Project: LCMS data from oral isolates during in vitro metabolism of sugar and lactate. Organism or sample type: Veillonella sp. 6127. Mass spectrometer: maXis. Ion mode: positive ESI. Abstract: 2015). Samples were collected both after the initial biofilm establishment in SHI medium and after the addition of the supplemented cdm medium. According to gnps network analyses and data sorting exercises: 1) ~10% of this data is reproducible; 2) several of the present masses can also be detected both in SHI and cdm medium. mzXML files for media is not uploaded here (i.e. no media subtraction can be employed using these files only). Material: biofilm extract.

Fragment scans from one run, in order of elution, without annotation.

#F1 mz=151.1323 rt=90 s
91.0520,45 110.0074,71 110.9739,52 116.9282,52 120.0810,57 121.0791,55 125.9806,52 128.0215,62 129.0187,42 134.0962,228 135.1036,999 136.1076,146 136.9308,54 141.9457,34 151.1293,146

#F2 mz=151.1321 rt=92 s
90.9817,74 106.0402,78 106.0607,98 109.0742,43 110.0053,79 116.9282,75 120.0738,88 132.0027,91 134.0971,419 135.1041,999 136.1070,103 137.0519,62 151.1333,125

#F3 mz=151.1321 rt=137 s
107.0716,100 110.0071,94 110.9761,100 115.0508,103 120.0814,187 122.0997,94 124.0115,98 124.0736,68 128.0171,86 128.9791,96 130.0631,117 131.9217,64 132.0017,115 132.0726,53 133.0878,125 134.0966,318 135.0095,96 135.1039,999 136.1060,226 151.1318,322

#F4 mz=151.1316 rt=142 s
91.0539,105 107.0757,107 109.0764,98 120.0780,132 123.0647,58 125.0687,98 132.0035,162 134.0963,292 135.1038,999 136.1054,124 151.1304,397

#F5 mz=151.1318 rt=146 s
96.9970,70 100.9887,68 104.0069,61 105.9993,51 110.0576,60 110.9760,67 111.9236,40 118.9665,49 120.0805,129 121.0920,63 124.0780,62 132.0108,84 134.0969,199 135.1041,999 136.1058,90 138.0955,75 141.8817,73 148.1073,42 151.1306,77

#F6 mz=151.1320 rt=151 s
106.0607,150 107.0762,148 110.9718,162 116.9347,177 117.0703,104 120.0790,256 121.0791,123 122.0929,121 127.0483,119 132.0005,121 134.0963,999 134.9145,106 134.9423,99 135.1045,941 135.1643,82 136.1056,319 137.0193,58 143.9993,111 145.1551,58 151.1305,363

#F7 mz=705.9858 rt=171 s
254.1180,76 279.0271,124 344.1273,105 375.2707,101 442.2484,101 452.3542,94 457.8906,112 459.4464,90 469.5042,112 470.9326,105 498.5298,115 527.4337,83 528.9888,96 548.7517,92 550.1139,90 561.3737,83 562.2888,85 582.0137,171 602.0353,115 606.0141,85 606.0582,92 623.0294,101 635.3546,78 640.9854,85 644.0085,999 645.0156,325 655.2424,97 667.2072,78

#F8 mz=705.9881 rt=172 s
171.0741,144 292.9427,127 378.9422,125 382.9002,106 391.1061,193 397.6550,108 423.0380,125 455.9805,106 465.1632,106 488.8019,106 509.8849,130 511.9046,144 537.9568,122 539.9897,108 553.9435,108 561.2558,137 568.9530,139 574.2011,141 582.0103,108 602.0211,132 622.0569,127 626.5862,146 634.2514,111 644.0074,999 645.0151,363 665.9637,104 702.2574,167 705.9838,247

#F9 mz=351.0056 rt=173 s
110.9802,105 146.0917,123 183.1068,134 194.1593,132 199.0538,83 223.1302,81 234.8930,99 239.0534,101 250.1017,119 252.1991,87 253.0373,99 265.9480,78 273.9376,110 289.0690,63 303.0669,92 306.8726,78 306.9458,146 311.1476,76 311.9344,74 313.1976,85 317.9917,103 330.1074,76 343.1939,101 347.8513,96 348.7056,96 349.0104,125 349.1818,999

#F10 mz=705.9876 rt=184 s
107.9692,100 157.0146,125 171.0716,104 210.0800,118 244.1699,104 252.9898,96 316.9492,96 333.9695,88 367.3746,98 375.1474,112 379.9734,120 382.0595,135 428.1125,129 438.1856,90 538.0123,123 542.0034,100 548.4395,153 564.1592,96 573.7863,90 611.3317,96 622.0327,102 623.9090,98 644.0132,999 645.0141,243 645.9429,90 652.5046,125 677.9996,118 696.6519,104

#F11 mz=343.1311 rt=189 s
115.0421,109 123.8918,111 140.1470,119 159.1139,138 163.0742,94 176.9414,82 177.0182,98 195.9772,109 197.1658,73 198.1732,105 202.0979,71 213.0732,109 225.1235,103 229.9899,111 231.9437,84 242.8780,88 258.9375,82 295.0926,105 297.0822,117 302.1081,78 313.1237,78 313.2120,111 319.1197,84 331.2112,77 338.0371,77 341.2202,84 341.2868,115 343.1295,999

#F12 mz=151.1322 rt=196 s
106.1018,36 107.0764,46 108.0768,53 110.0028,54 110.9718,50 118.9230,46 120.0827,83 123.0978,58 128.9894,48 129.0459,58 130.0108,50 132.0002,151 134.0699,51 134.0964,398 135.0302,50 135.1041,999 136.1055,164 151.1310,228

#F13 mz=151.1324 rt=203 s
98.9749,59 106.0643,83 110.0054,72 110.9697,59 114.9376,43 116.9304,89 119.0142,77 119.0772,41 120.0852,93 128.0170,54 132.0027,67 134.0976,361 135.0001,79 135.1029,999 136.1048,219 137.1103,52 148.8177,43 151.1311,402

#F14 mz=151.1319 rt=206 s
106.0102,80 106.0628,51 116.9347,47 118.9165,83 120.0812,89 132.0034,108 134.0946,182 134.9423,83 135.1042,999 136.1088,101 151.1306,300

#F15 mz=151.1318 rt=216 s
101.9610,47 103.0531,100 105.9522,88 106.0665,336 117.0553,109 119.0706,100 120.0812,109 121.0901,89 122.0914,93 128.0238,48 128.9871,161 132.0047,89 132.0771,61 132.9959,50 134.0948,414 135.1042,999 136.1093,217 137.0217,47 137.0893,48 151.1311,664

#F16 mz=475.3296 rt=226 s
128.9894,95 189.0438,104 208.1030,80 240.9125,68 253.1102,90 267.1088,244 268.1222,84 301.0851,135 308.0033,61 314.0788,60 344.0425,61 352.8879,115 354.1452,65 388.0345,82 397.1116,58 408.2013,57 413.1539,93 413.2753,65 437.0367,55 443.0022,84 447.2136,80 452.5449,84 452.7058,76 453.0658,84 453.5488,80 462.9126,91 470.2205,55 475.3248,999

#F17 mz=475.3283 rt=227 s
152.0814,83 208.0312,77 214.9249,96 230.1167,90 231.0989,83 232.0862,117 243.9741,72 244.9699,67 262.0855,82 270.9746,69 287.8253,80 294.9012,83 295.1850,97 315.1343,102 323.0870,69 347.0279,90 366.1323,80 380.0317,90 401.0476,70 411.9089,91 416.2705,74 428.9737,118 430.9380,99 436.2216,70 453.5489,83 456.0147,72 458.3210,78 475.3233,999

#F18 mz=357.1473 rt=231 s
154.0117,211 173.0793,335 194.9339,242 201.1090,366 204.9742,366 211.0592,242 227.0816,999 240.0485,223 244.9202,279 257.0102,323 258.8929,378 266.9732,378 268.0800,285 272.7599,192 275.7228,174 288.1463,279 289.9395,310 297.1751,323 315.3430,285 317.0026,316 317.0841,366 324.0251,441 329.1429,391 338.3521,490 339.1470,279 340.1409,180 355.2849,180

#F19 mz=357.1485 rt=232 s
101.9510,43 124.1157,38 179.0685,42 190.9148,28 194.1429,25 197.0319,32 200.9680,46 208.9165,32 226.9009,35 227.0838,38 237.0578,33 247.0396,41 252.1931,32 270.0813,28 273.9940,28 281.1758,32 283.0705,101 287.0158,25 295.1852,35 296.0783,33 305.9811,47 310.3026,40 313.1959,45 332.1830,37 339.1324,25 354.6775,35 355.0862,37 357.1446,999

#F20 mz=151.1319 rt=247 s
93.0320,71 93.0723,86 94.0753,81 105.0609,55 115.0519,68 116.9337,53 120.0811,200 120.1001,46 121.0901,73 132.0045,65 133.0923,80 134.0968,519 135.1031,999 135.1528,63 136.1087,153 149.1136,73 151.1312,300

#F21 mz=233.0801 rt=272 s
98.9749,98 105.0589,115 120.9960,120 123.0493,109 123.0670,90 130.9999,130 132.0063,139 136.9915,105 144.9515,70 161.0027,83 162.9375,81 167.9779,85 177.0687,66 177.9782,109 186.1193,79 191.9832,70 193.9488,117 193.9943,85 207.0480,115 207.9626,92 210.0687,109 211.1575,87 212.0037,122 215.1264,81 227.0058,109 230.0143,68 231.0900,120 233.0784,999

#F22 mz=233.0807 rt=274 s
98.9828,64 113.9612,194 119.0903,51 128.9850,87 131.0002,70 132.9684,55 135.0118,100 147.0146,100 165.0554,119 168.1069,75 169.0914,64 176.9840,74 177.9464,104 179.0392,147 184.9537,119 186.9865,85 187.0300,94 189.0440,94 189.9700,122 192.9385,62 193.9972,122 199.0905,100 210.9783,89 212.9427,181 217.0719,89 217.8849,94 218.9290,62 233.0772,999

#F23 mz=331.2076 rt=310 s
97.0090,143 121.1012,120 130.8906,117 131.0842,124 182.2033,177 183.9806,159 207.0452,150 208.0688,122 210.1783,230 211.1851,205 212.2000,145 227.1051,127 237.0793,131 241.1754,131 246.8895,129 251.1449,117 266.9604,147 280.1870,122 286.1881,159 291.9561,150 294.9528,117 303.1955,120 305.0871,157 313.2086,120 314.1779,262 319.1750,235 329.2442,143 331.2050,999

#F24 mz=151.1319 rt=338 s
93.0782,36 106.0650,61 108.0935,34 110.9762,35 120.0810,147 122.0959,32 131.9287,31 132.0017,39 134.0956,335 135.1046,999 136.1060,144 136.9590,30 138.0881,30 151.1297,220

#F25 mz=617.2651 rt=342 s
191.9558,373 195.9970,379 241.0921,360 292.9364,373 297.1268,999 298.1161,480 307.9688,392 311.9469,367 342.3802,379 348.1787,360 351.9565,531 391.9930,360 393.9701,348 395.9709,443 404.1710,367 415.9756,461 437.1996,360 446.0409,436 475.9854,677 477.9873,677 522.4736,417 540.0073,797 558.0192,702 581.2335,455 582.2338,525 599.2463,632 600.2532,600 617.2665,436

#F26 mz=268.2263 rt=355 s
97.9934,101 131.0045,95 139.9800,89 146.9978,65 150.9499,65 153.0896,59 156.9650,74 166.0029,60 182.9617,109 189.0441,51 198.9082,76 199.0766,65 201.0414,101 215.0127,88 221.1906,74 222.9879,79 223.8774,80 225.0940,91 229.0255,54 244.0336,42 248.9830,56 251.0283,115 262.8791,74 268.2233,999

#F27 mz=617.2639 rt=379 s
153.0649,614 168.0012,614 170.9755,583 204.9715,562 210.1149,583 211.9102,510 224.9596,583 228.9050,541 267.9531,645 280.1423,500 287.1541,562 291.9426,989 297.1255,999 300.1538,552 309.6615,656 315.1347,593 383.0255,541 415.0660,759 416.9129,759 486.9868,552 503.0332,614 537.8101,603 540.0003,947 540.0739,635 544.6484,687 553.0220,572 565.0491,510 614.0589,572

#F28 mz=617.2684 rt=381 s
124.0825,315 133.0878,331 176.1035,337 186.9593,520 221.1550,368 267.9466,337 274.9253,284 281.1325,337 292.9500,300 295.1819,289 305.9359,426 309.7525,310 331.9618,305 333.9482,337 347.1841,294 373.8808,342 393.9691,473 395.9527,305 401.9014,310 413.9665,536 416.9738,310 457.9893,347 477.9881,531 518.8995,321 524.9191,305 540.0066,999 541.4124,284 558.0141,641

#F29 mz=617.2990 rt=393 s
148.9976,586 177.1127,596 184.9727,720 220.9952,500 226.8590,528 238.9614,547 251.9498,672 289.9440,999 330.9147,596 333.9445,624 349.9708,509 360.8434,480 376.9502,519 382.8501,490 393.9659,509 413.9701,480 415.2524,567 416.4578,624 435.9810,730 475.9865,509 499.9758,480 539.9921,720 553.2325,980 558.0128,605 567.7014,538 578.9281,547 600.8183,653 614.8312,557

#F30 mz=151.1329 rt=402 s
91.0527,37 120.0810,81 132.0025,31 134.0965,331 135.1043,999 136.1080,126 151.1299,186

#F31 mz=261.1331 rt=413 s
131.0022,509 132.0064,597 151.0330,460 162.9173,392 174.9855,411 175.0408,568 180.9403,509 200.0437,470 209.0720,617 219.0941,392 220.1263,441 230.9873,402 236.9262,451 236.9936,999 258.9828,519 259.1173,529 259.2263,225 259.2583,362

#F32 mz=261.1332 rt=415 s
111.0768,679 122.0096,999 128.9850,706 136.0753,866 146.0679,639 162.9223,773 175.9741,506 193.0602,613 201.0611,852 216.0908,320 219.1029,573 225.9576,599 227.0988,519 237.1069,466 239.0476,746 259.0980,866

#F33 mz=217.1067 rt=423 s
97.9934,88 106.0527,82 117.0296,94 128.9895,122 129.9746,128 136.9541,124 139.0045,122 154.9890,134 174.0810,52 175.9952,67 177.0052,69 180.1487,101 193.0113,120 195.1342,103 196.0583,78 217.1035,999

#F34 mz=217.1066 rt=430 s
112.9070,80 112.9916,142 135.9314,92 153.9328,86 156.0363,66 174.9880,88 177.0104,86 191.9336,93 197.0068,125 215.0739,136 215.1235,99 217.1057,999

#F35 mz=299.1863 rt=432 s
127.0216,113 129.0235,110 139.9517,87 160.9873,117 163.1459,85 165.9859,108 182.9348,93 184.1238,89 211.1403,83 219.9846,102 224.0680,96 230.1412,106 231.0357,74 249.9322,106 253.0472,117 254.1026,83 254.9376,132 254.9916,106 257.2473,104 257.7256,87 258.2498,74 260.9948,85 265.2543,93 266.1287,85 276.9537,106 294.6966,125 297.2611,81 299.1822,999

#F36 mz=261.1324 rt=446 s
105.9400,901 156.0885,624 156.9600,569 158.9760,763 164.0266,708 180.9682,319 190.9533,541 193.9683,888 201.0950,458 203.0810,999 219.1058,444 222.1802,485 235.8796,680 240.1134,666 243.2531,277 246.9928,569

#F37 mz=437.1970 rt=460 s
178.9992,66 202.9591,71 209.0920,89 212.1391,76 212.9486,59 222.1861,68 230.0777,68 257.9652,73 280.9222,79 284.8956,55 298.0782,58 299.1443,54 300.9852,106 303.1262,72 321.9758,54 336.1776,85 339.2094,54 339.9576,61 345.0070,69 346.9504,83 356.9788,58 365.0101,69 366.1288,55 368.9883,82 394.9930,80 430.8640,58 435.2499,61 437.1923,999

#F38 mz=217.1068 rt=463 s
100.9348,56 101.9510,80 128.9849,65 131.0021,41 132.9225,74 133.9225,72 147.0749,96 148.1170,93 174.0914,103 174.9985,90 176.0321,78 183.0827,104 192.8721,46 201.0356,106 214.9483,100 217.1047,999

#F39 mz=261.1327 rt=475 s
121.0267,101 130.9999,92 160.0745,90 161.0934,109 179.9538,86 191.1156,78 194.9285,86 203.1037,82 203.1482,187 207.0710,90 214.7647,55 218.1406,154 219.1058,80 222.1736,92 222.1830,72 235.9744,121 248.9609,119 257.9557,72 259.1845,125 259.2294,115 261.1308,999

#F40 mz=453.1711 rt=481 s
103.0532,51 135.0026,47 148.9005,39 210.8627,39 238.9615,46 246.1490,43 248.9484,46 261.2488,50 283.9659,37 312.1494,32 313.8818,54 318.9476,37 332.9706,62 341.2358,32 358.9595,48 368.8300,37 387.1965,35 390.9022,38 391.0320,32 392.0598,39 402.0730,49 407.0807,59 414.2595,37 421.4765,44 433.9970,42 436.0601,49 437.3493,34 453.1664,999

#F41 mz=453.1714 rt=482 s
161.9585,50 169.0863,67 180.9510,38 193.9988,47 195.0369,60 241.9674,43 251.9246,44 261.0977,63 280.0224,42 298.0439,52 315.9054,49 324.9682,87 328.9230,50 344.8667,37 351.1073,73 359.2462,54 371.9746,41 375.8846,72 395.0288,67 405.9372,50 406.9684,44 409.1473,48 409.8561,47 438.2197,52 441.5296,52 445.0367,37 448.5493,41 453.1673,999

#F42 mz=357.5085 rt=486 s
181.0554,886 186.9240,718 187.0655,506 226.1462,535 227.9695,774 230.9086,774 233.9579,816 239.1307,859 248.8981,689 254.9249,999 255.2427,506 273.9842,886 278.9744,957 279.9825,886 282.1077,450 283.1047,563 283.9459,478 285.1746,591 290.9437,535 292.0820,859 312.9305,591 314.6756,338 338.0084,506 339.1546,450 339.2095,689 354.9176,535 355.1013,436

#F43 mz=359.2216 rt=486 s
151.0721,93 156.9874,67 160.9848,67 173.1161,79 188.0303,133 194.9285,77 196.9371,104 206.9365,74 235.9500,86 243.9310,114 258.9572,88 260.9176,72 265.1394,90 270.9193,82 278.2768,58 294.1366,67 301.1096,123 305.9499,63 314.0123,77 324.2870,91 335.2115,47 335.8677,91 354.9401,75 357.2057,100 359.2179,999

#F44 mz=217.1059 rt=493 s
101.9551,108 130.9863,68 133.9963,128 140.9424,82 143.0863,80 160.0922,103 165.0095,68 165.0785,68 173.0454,79 174.9934,115 175.0118,82 181.1331,97 181.9886,106 183.0048,79 185.8942,74 187.1227,67 197.0404,75 206.1014,99 213.0765,62 215.2505,91 217.1057,999

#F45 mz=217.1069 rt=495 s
109.0329,94 129.0167,113 130.9977,120 158.9635,96 175.9900,110 176.9841,63 177.1774,73 179.0313,101 189.1235,82 192.9995,106 198.9643,127 209.9708,143 215.1380,101 217.1044,999

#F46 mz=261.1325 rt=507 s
110.9741,68 122.0272,73 133.9595,77 156.9874,77 157.9214,87 159.1166,117 165.0913,87 175.0355,44 175.0750,87 219.9521,106 221.9964,51 222.9463,60 236.9936,92 240.0272,79 243.9651,136 245.9649,109 258.2787,77 261.1313,999

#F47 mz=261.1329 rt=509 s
107.0511,110 127.8844,91 134.9980,53 136.9357,91 137.0778,128 145.0978,57 165.0529,119 176.0032,110 193.0741,130 194.9341,137 199.0654,95 200.9906,115 203.1368,119 219.1313,133 221.9786,106 222.1858,99 237.9412,82 261.1310,999

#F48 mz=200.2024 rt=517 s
100.9548,105 114.0923,107 115.0936,82 117.1093,99 119.9629,96 121.0487,118 128.9466,144 130.1237,86 130.9020,66 131.0022,86 134.9333,73 134.9772,88 139.9682,112 150.9646,82 152.9493,94 153.9576,99 155.0882,77 156.0687,81 156.9575,101 158.0865,97 159.0790,97 169.0786,114 174.0837,67 176.9750,69 177.0821,109 182.9887,47 200.2000,999

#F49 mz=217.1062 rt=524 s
93.0667,84 134.9402,95 148.0227,88 164.9864,73 174.1782,99 187.1254,93 189.0167,66 192.9994,108 215.2141,53 217.1053,999

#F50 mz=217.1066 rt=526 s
98.9750,41 107.0882,60 128.9828,71 131.0045,62 133.9318,47 160.9217,57 163.9043,46 178.0075,53 186.0977,52 187.1308,70 194.9174,47 197.9942,65 201.1261,89 211.1345,52 217.1027,999

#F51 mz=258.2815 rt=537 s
100.9888,206 135.0003,195 136.9287,177 148.9005,210 158.9284,269 163.1434,251 175.0249,166 178.9993,159 196.9791,181 202.9506,251 215.0973,184 234.1528,217 236.1395,140 240.2769,133 254.8740,151 258.2789,999
